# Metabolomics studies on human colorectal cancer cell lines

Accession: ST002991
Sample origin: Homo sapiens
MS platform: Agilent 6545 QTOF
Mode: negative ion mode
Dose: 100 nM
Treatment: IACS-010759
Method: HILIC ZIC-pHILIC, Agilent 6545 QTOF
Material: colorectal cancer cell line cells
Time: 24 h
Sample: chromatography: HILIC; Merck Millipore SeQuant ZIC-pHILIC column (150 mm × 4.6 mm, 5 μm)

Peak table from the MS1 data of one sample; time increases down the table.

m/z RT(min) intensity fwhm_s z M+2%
477.400 2.09 6.4e3 7 - -
206.009 2.10 1.0e4 7 - -
325.046 2.10 9.1e3 5 - -
852.180 2.10 8.8e3 7 - -
669.113 2.10 8.5e3 7 - -
853.173 2.10 8.4e3 7 1 -
317.034 2.10 7.5e3 6 - -
534.583 2.10 6.5e3 7 - -
1035.144 2.10 5.9e3 4 - -
139.004 2.10 5.7e3 7 - -
870.189 2.10 5.1e3 6 - -
503.081 2.10 5.0e3 5 - -
107.038 2.10 4.9e3 3 - -
346.119 2.10 4.9e3 9 - -
504.068 2.10 4.7e3 5 - -
739.171 2.10 4.5e3 8 - -
689.116 2.10 3.9e3 6 - -
467.075 2.10 3.9e3 8 - -
121.044 2.10 3.8e3 11 - -
753.614 2.10 3.2e3 5 - -
458.088 2.10 3.2e3 5 - -
626.615 2.10 3.1e3 4 - -
124.988 2.10 2.9e3 14 - -
738.180 2.10 2.9e3 6 - -
538.758 2.10 2.7e3 5 - -
544.094 2.10 2.4e3 5 - -
372.121 2.11 1.0e4 6 - -
298.036 2.11 8.4e3 6 - -
345.086 2.11 7.1e3 7 - -
670.104 2.11 7.0e3 7 1 -
457.067 2.11 4.2e3 13 - -
326.553 2.11 3.8e3 5 - -
254.042 2.11 3.3e3 13 - -
197.016 2.11 2.9e3 3 - -
208.025 2.12 1.0e4 16 - -
268.009 2.12 9.0e3 14 - -
165.019 2.12 7.5e3 12 - -
344.062 2.12 7.1e3 3 - -
121.029 2.12 6.4e3 11 - -
251.049 2.12 5.7e3 14 - -
